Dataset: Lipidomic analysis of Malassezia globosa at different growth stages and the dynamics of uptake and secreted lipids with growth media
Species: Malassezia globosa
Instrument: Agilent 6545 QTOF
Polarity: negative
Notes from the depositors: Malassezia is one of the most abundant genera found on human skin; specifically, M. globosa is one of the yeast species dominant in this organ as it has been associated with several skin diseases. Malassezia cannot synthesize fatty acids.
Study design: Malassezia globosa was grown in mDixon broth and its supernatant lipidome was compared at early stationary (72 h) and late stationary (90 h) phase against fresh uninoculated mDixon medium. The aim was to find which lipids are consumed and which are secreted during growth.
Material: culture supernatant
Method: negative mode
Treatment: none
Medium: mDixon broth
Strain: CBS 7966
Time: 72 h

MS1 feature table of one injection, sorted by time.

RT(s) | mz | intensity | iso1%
880 | 1033.259 | 1.4e3 | -
880 | 170.833 | 1.3e3 | -
880 | 186.956 | 9.0e2 | -
881 | 129.005 | 1.0e3 | -
881 | 189.022 | 1.0e3 | -
881 | 1033.911 | 9.4e2 | -
883 | 128.001 | 1.2e3 | -
883 | 107.025 | 9.0e2 | -
883 | 134.894 | 9.0e2 | -
884 | 175.873 | 1.2e3 | -
884 | 335.012 | 9.1e2 | -
885 | 174.827 | 9.5e2 | -
886 | 257.937 | 9.2e2 | -
886 | 160.009 | 1.1e3 | -
887 | 278.033 | 9.0e2 | -
888 | 112.007 | 2.1e3 | -
888 | 218.053 | 1.0e3 | -
889 | 149.004 | 1.5e3 | -
889 | 220.027 | 9.4e2 | -
889 | 247.061 | 1.4e3 | -
890 | 161.004 | 1.4e3 | -
890 | 159.022 | 1.1e3 | -
890 | 462.313 | 9.0e2 | -
892 | 132.867 | 1.7e3 | -
893 | 177.001 | 9.3e2 | -
893 | 107.025 | 1.0e3 | -
895 | 168.836 | 1.1e3 | -
896 | 160.011 | 1.1e3 | -
896 | 177.018 | 9.3e2 | -
896 | 231.013 | 1.2e3 | -
896 | 104.021 | 1.1e3 | -
897 | 206.014 | 1.2e3 | -
898 | 247.025 | 1.6e3 | -
901 | 955.972 | 1.8e3 | -
901 | 125.900 | 1.0e3 | -
903 | 129.004 | 1.5e3 | -
904 | 219.028 | 1.7e3 | -
907 | 245.029 | 9.6e2 | -
907 | 246.026 | 1.6e3 | -
907 | 206.015 | 1.2e3 | -
907 | 155.017 | 1.2e3 | -
907 | 502.323 | 9.8e2 | -
907 | 221.025 | 9.6e2 | -
907 | 160.009 | 9.3e2 | -
907 | 989.233 | 9.0e2 | -
908 | 191.016 | 2.0e3 | -
908 | 177.016 | 1.2e3 | -
908 | 262.038 | 9.8e2 | -
908 | 501.308 | 9.7e2 | -
908 | 219.011 | 8.9e2 | -
908 | 1176.781 | 1.1e3 | -
908 | 607.460 | 9.6e2 | -
908 | 471.382 | 1.2e3 | -
908 | 218.053 | 9.9e2 | -
908 | 990.232 | 9.1e2 | 68
908 | 217.013 | 8.9e2 | -
909 | 231.012 | 1.3e3 | -
909 | 1175.780 | 1.1e3 | -
909 | 232.013 | 2.2e3 | -
909 | 156.014 | 1.7e3 | -
909 | 190.019 | 1.5e3 | -
909 | 265.148 | 9.5e2 | -
909 | 428.309 | 8.9e2 | -
910 | 221.009 | 9.6e2 | -
910 | 339.201 | 2.3e3 | -
910 | 451.294 | 1.9e3 | -
910 | 729.618 | 1.4e3 | -
910 | 230.015 | 1.2e3 | -
910 | 102.005 | 1.1e3 | -
910 | 277.036 | 9.9e2 | -
911 | 139.007 | 2.0e3 | -
911 | 293.180 | 1.8e3 | -
911 | 326.189 | 1.3e3 | -
911 | 487.352 | 1.2e3 | -
911 | 415.322 | 1.1e3 | -
911 | 158.025 | 1.0e3 | -
911 | 561.490 | 9.1e2 | -
911 | 216.016 | 9.2e2 | -
912 | 203.034 | 1.0e3 | -
912 | 1027.867 | 9.3e2 | -
912 | 218.031 | 1.4e3 | -
912 | 202.003 | 9.0e2 | -
912 | 513.329 | 1.9e3 | -
912 | 417.324 | 1.8e3 | 39
912 | 186.957 | 9.1e2 | -
912 | 239.060 | 8.9e2 | -
913 | 146.013 | 2.0e3 | -
913 | 443.352 | 1.3e3 | 45
913 | 200.059 | 9.0e2 | -
913 | 517.322 | 1.6e3 | -
913 | 730.621 | 9.3e2 | -
913 | 278.034 | 8.9e2 | -
914 | 234.026 | 1.4e3 | -
914 | 175.022 | 1.6e3 | -
914 | 202.999 | 1.3e3 | -
914 | 233.029 | 9.6e2 | -
915 | 207.011 | 1.5e3 | -
915 | 277.037 | 9.9e2 | -
915 | 529.323 | 9.5e2 | -
915 | 129.003 | 9.2e2 | -
915 | 503.322 | 8.9e2 | -
915 | 177.003 | 1.4e3 | -
915 | 158.028 | 1.0e3 | -
915 | 218.014 | 1.0e3 | -
916 | 193.012 | 9.9e2 | -
917 | 462.312 | 1.1e3 | -
917 | 532.320 | 1.2e3 | -
917 | 159.023 | 1.0e3 | -
918 | 274.022 | 1.0e3 | -
918 | 165.041 | 9.0e2 | -
919 | 145.049 | 9.1e2 | -
920 | 490.320 | 9.4e2 | -
920 | 275.018 | 1.1e3 | -
921 | 119.025 | 1.0e3 | -
922 | 201.055 | 1.2e3 | -
923 | 149.004 | 1.5e3 | -
924 | 142.924 | 1.1e3 | -
925 | 160.010 | 9.4e2 | -
925 | 247.024 | 9.8e2 | -
926 | 219.011 | 9.1e2 | -
927 | 246.065 | 1.1e3 | -
927 | 190.019 | 1.8e3 | -
927 | 503.322 | 1.0e3 | -
927 | 193.012 | 9.4e2 | -
928 | 490.317 | 9.1e2 | -
929 | 725.487 | 9.9e2 | -
930 | 983.992 | 9.2e2 | -
931 | 160.009 | 1.1e3 | -
933 | 109.041 | 9.9e2 | -
933 | 265.149 | 1.0e3 | -
934 | 415.322 | 9.3e2 | -
935 | 250.021 | 9.7e2 | -
935 | 159.023 | 1.1e3 | -
935 | 219.049 | 1.3e3 | -
937 | 176.020 | 1.2e3 | -
937 | 128.002 | 1.6e3 | -
937 | 173.010 | 1.2e3 | -
939 | 415.322 | 9.5e2 | -
939 | 142.925 | 9.2e2 | -
939 | 313.080 | 9.2e2 | -
940 | 239.060 | 1.6e3 | -
940 | 218.052 | 9.6e2 | -
940 | 217.034 | 9.5e2 | -
940 | 231.013 | 1.2e3 | -
940 | 1241.281 | 9.6e2 | -
941 | 1242.281 | 1.2e3 | 73
941 | 223.028 | 1.0e3 | -
941 | 165.041 | 9.6e2 | -
941 | 159.021 | 1.1e3 | -
941 | 560.332 | 1.3e3 | -
941 | 200.060 | 9.2e2 | -
942 | 111.011 | 1.1e3 | -
942 | 163.003 | 1.1e3 | -
943 | 102.005 | 9.5e2 | -
944 | 503.323 | 9.3e2 | -
945 | 177.002 | 1.2e3 | -
945 | 177.016 | 1.1e3 | -
945 | 202.002 | 1.0e3 | -
945 | 501.324 | 8.9e2 | -
945 | 1154.264 | 1.3e3 | 87
945 | 217.034 | 1.1e3 | -
947 | 1153.264 | 1.3e3 | -
948 | 235.022 | 1.5e3 | -
948 | 247.025 | 1.3e3 | -
948 | 501.306 | 9.5e2 | -
950 | 245.028 | 1.0e3 | -
950 | 443.350 | 1.2e3 | -
950 | 235.026 | 9.6e2 | -
950 | 189.021 | 1.1e3 | -
951 | 104.001 | 1.4e3 | -
951 | 123.902 | 1.6e3 | -
951 | 206.014 | 1.4e3 | -
951 | 247.026 | 1.0e3 | -
952 | 339.328 | 9.1e2 | -
953 | 657.394 | 2.1e3 | 59
954 | 134.865 | 1.9e3 | -
954 | 451.294 | 1.5e3 | -
954 | 1107.277 | 1.2e3 | 78
955 | 502.324 | 1.1e3 | -
955 | 177.017 | 1.3e3 | -
957 | 501.306 | 9.8e2 | -
957 | 429.285 | 1.1e3 | -
957 | 262.038 | 9.9e2 | -
958 | 234.027 | 1.5e3 | -
958 | 233.029 | 1.1e3 | -
960 | 160.008 | 1.0e3 | -
960 | 247.062 | 1.7e3 | -
960 | 230.015 | 9.7e2 | -
960 | 173.010 | 1.2e3 | -
962 | 246.065 | 1.4e3 | -
963 | 247.024 | 1.5e3 | -
963 | 335.013 | 1.2e3 | -
963 | 490.317 | 1.1e3 | -
963 | 192.015 | 1.0e3 | -
964 | 202.998 | 1.5e3 | -
964 | 161.005 | 1.2e3 | -
965 | 262.039 | 1.0e3 | -
965 | 609.560 | 1.0e3 | -
966 | 415.321 | 1.1e3 | -
967 | 983.994 | 9.0e2 | -
968 | 206.015 | 1.3e3 | -
968 | 255.234 | 9.7e2 | -
969 | 177.016 | 1.0e3 | -
969 | 560.332 | 9.4e2 | -
970 | 129.002 | 1.0e3 | -
971 | 201.055 | 1.4e3 | -
971 | 639.537 | 1.0e3 | -
971 | 119.025 | 1.0e3 | -
972 | 177.001 | 1.0e3 | -
972 | 159.022 | 9.8e2 | -
973 | 230.014 | 9.4e2 | -
973 | 186.957 | 9.4e2 | -
974 | 220.027 | 1.2e3 | -
975 | 104.997 | 2.0e3 | -
975 | 154.984 | 1.0e3 | -
976 | 160.009 | 1.0e3 | -
976 | 218.014 | 9.8e2 | -
977 | 502.328 | 9.0e2 | -
979 | 265.149 | 1.0e3 | -
979 | 326.190 | 9.9e2 | -
979 | 490.315 | 8.9e2 | -
979 | 182.989 | 1.3e3 | -
979 | 233.030 | 1.0e3 | -
980 | 560.330 | 1.1e3 | -
981 | 428.309 | 1.0e3 | -
981 | 146.012 | 1.9e3 | -
981 | 232.014 | 1.7e3 | -
981 | 247.025 | 1.2e3 | -
981 | 129.003 | 9.7e2 | -
981 | 134.895 | 1.1e3 | -
982 | 131.037 | 9.1e2 | -
982 | 174.025 | 1.4e3 | -
982 | 116.928 | 1.4e3 | -
984 | 128.002 | 1.5e3 | -
985 | 128.999 | 1.7e3 | -
985 | 149.005 | 1.7e3 | -
986 | 163.004 | 1.1e3 | -
987 | 263.035 | 9.2e2 | -
988 | 250.021 | 1.1e3 | -
989 | 312.173 | 1.2e3 | -
990 | 230.015 | 1.0e3 | -
990 | 309.175 | 8.9e2 | -
990 | 729.618 | 2.1e3 | 61
990 | 200.022 | 9.1e2 | -
991 | 202.999 | 1.0e3 | -
991 | 471.382 | 1.4e3 | -
991 | 128.002 | 1.3e3 | -
991 | 445.318 | 1.0e3 | -
991 | 418.326 | 1.1e3 | -
992 | 202.003 | 1.0e3 | -
992 | 415.322 | 1.5e3 | -
992 | 1027.869 | 1.1e3 | -
992 | 452.297 | 9.5e2 | -
993 | 247.061 | 1.5e3 | -
993 | 176.019 | 1.1e3 | -
993 | 457.299 | 9.4e2 | -
993 | 607.460 | 9.6e2 | -
994 | 161.005 | 1.0e3 | -
994 | 265.149 | 9.9e2 | -
994 | 381.234 | 8.9e2 | -
994 | 165.041 | 1.7e3 | -
995 | 443.351 | 1.5e3 | -
995 | 559.330 | 1.8e3 | -
995 | 326.189 | 1.2e3 | -
995 | 233.029 | 9.9e2 | -
995 | 565.380 | 9.0e2 | -
997 | 249.020 | 1.4e3 | -
997 | 118.996 | 1.0e3 | -
998 | 172.831 | 1.3e3 | -
998 | 148.008 | 1.2e3 | -
998 | 490.319 | 1.0e3 | 41
999 | 657.515 | 2.3e3 | -
999 | 461.330 | 1.3e3 | -
999 | 755.516 | 1.1e3 | -
1000 | 726.505 | 1.6e3 | -
1000 | 658.519 | 1.3e3 | -
1000 | 160.008 | 9.1e2 | -
1001 | 177.002 | 1.4e3 | -
1001 | 219.029 | 1.2e3 | -
1001 | 529.323 | 1.1e3 | -
1001 | 165.041 | 2.2e3 | -
1001 | 313.080 | 1.5e3 | -
1001 | 561.327 | 9.0e2 | -
1001 | 1316.301 | 1.3e3 | 88
1001 | 501.308 | 1.1e3 | -
1002 | 223.028 | 1.6e3 | -
1002 | 105.017 | 1.2e3 | -
1002 | 192.015 | 9.6e2 | -
1002 | 461.331 | 9.2e2 | -
1002 | 239.060 | 2.0e3 | -
1002 | 265.149 | 1.1e3 | -
1002 | 118.003 | 1.0e3 | -
1002 | 1315.301 | 9.7e2 | -
1003 | 416.325 | 1.1e3 | -
1003 | 163.003 | 1.0e3 | -
1003 | 162.007 | 1.1e3 | -
1005 | 176.005 | 1.1e3 | -
1006 | 461.332 | 1.2e3 | -
1007 | 207.011 | 1.5e3 | -
1007 | 189.023 | 1.0e3 | -
1007 | 160.011 | 8.9e2 | -
1007 | 737.595 | 8.9e2 | -
1008 | 428.306 | 9.1e2 | -
1009 | 128.999 | 1.7e3 | -
1009 | 149.004 | 1.5e3 | -
1009 | 246.026 | 1.5e3 | -
1009 | 139.007 | 1.4e3 | -
1009 | 501.307 | 9.1e2 | -
1010 | 168.836 | 1.1e3 | -
1011 | 247.025 | 1.6e3 | -
1011 | 221.009 | 9.6e2 | -
1011 | 247.062 | 1.6e3 | -
1011 | 112.007 | 1.5e3 | -
1012 | 221.024 | 1.4e3 | -
1012 | 125.900 | 1.0e3 | -
1012 | 191.016 | 2.2e3 | -
1012 | 248.024 | 1.9e3 | -
1012 | 193.011 | 1.2e3 | -
1012 | 173.010 | 1.1e3 | -
1013 | 1228.285 | 1.1e3 | 98
1013 | 128.001 | 1.1e3 | -
1014 | 1227.285 | 9.9e2 | -
1015 | 186.957 | 1.1e3 | -
1015 | 1198.237 | 1.1e3 | -
1015 | 461.330 | 1.1e3 | -
1017 | 173.010 | 1.0e3 | -
1017 | 233.030 | 1.2e3 | -
1017 | 501.308 | 9.5e2 | -
1018 | 257.938 | 1.1e3 | -
1018 | 125.899 | 9.6e2 | -
1018 | 235.023 | 1.3e3 | -
1020 | 281.249 | 1.0e3 | -
1020 | 129.003 | 9.5e2 | -
1020 | 159.022 | 9.1e2 | -
1021 | 231.014 | 9.1e2 | -
1021 | 415.319 | 8.9e2 | -
1021 | 118.000 | 1.0e3 | -
1022 | 104.001 | 1.4e3 | -
1022 | 504.326 | 9.0e2 | -
1022 | 461.329 | 1.2e3 | -
1022 | 116.025 | 9.7e2 | -
1022 | 462.314 | 1.3e3 | 30
1023 | 202.998 | 1.2e3 | -
1023 | 247.026 | 1.1e3 | -
1023 | 162.007 | 9.7e2 | -
1023 | 1182.296 | 8.9e2 | -
1024 | 201.056 | 1.1e3 | -
1024 | 415.322 | 9.7e2 | -
1024 | 246.027 | 1.0e3 | -
1025 | 160.010 | 1.0e3 | -
1025 | 501.307 | 1.3e3 | -
1026 | 182.988 | 1.3e3 | -
1026 | 223.028 | 1.2e3 | -
1027 | 247.022 | 1.0e3 | -
1027 | 527.449 | 1.0e3 | -
1028 | 500.317 | 9.5e2 | -
1028 | 173.010 | 1.1e3 | -
1029 | 193.012 | 9.1e2 | -
1029 | 461.329 | 9.4e2 | -
1029 | 558.332 | 1.6e3 | -
1029 | 247.026 | 1.2e3 | -
1030 | 161.004 | 9.8e2 | -
1030 | 501.321 | 9.5e2 | -
1031 | 248.024 | 1.4e3 | -
1032 | 247.024 | 1.2e3 | -
1032 | 125.900 | 9.5e2 | -
1032 | 112.007 | 1.9e3 | -
1032 | 490.319 | 1.1e3 | -
1032 | 501.308 | 9.1e2 | -
1033 | 159.022 | 1.0e3 | -
1033 | 452.296 | 9.9e2 | -
1033 | 217.035 | 9.7e2 | -
1033 | 119.026 | 9.9e2 | -
1033 | 957.969 | 9.8e2 | -
1034 | 116.928 | 1.9e3 | -
1034 | 501.325 | 1.0e3 | -
1035 | 429.286 | 1.1e3 | -
1036 | 219.028 | 1.6e3 | -
1036 | 532.321 | 1.5e3 | -
1036 | 147.065 | 9.8e2 | -
1037 | 429.303 | 1.5e3 | -
1037 | 457.315 | 9.9e2 | -
1037 | 458.317 | 1.0e3 | -
1038 | 418.326 | 9.5e2 | -
1038 | 139.007 | 1.5e3 | -
1039 | 231.013 | 1.1e3 | -
1039 | 192.015 | 1.0e3 | -
1039 | 129.000 | 1.4e3 | -
1039 | 162.007 | 9.9e2 | -
1039 | 223.028 | 9.4e2 | -
1040 | 982.990 | 1.9e3 | -
1040 | 529.324 | 1.4e3 | -
1041 | 112.007 | 1.8e3 | -
1042 | 161.004 | 1.3e3 | -
1042 | 557.369 | 1.1e3 | -
1043 | 105.017 | 1.3e3 | -
1043 | 193.012 | 9.6e2 | -
1044 | 113.003 | 1.9e3 | -
1044 | 340.204 | 9.0e2 | -
1045 | 132.868 | 1.7e3 | -
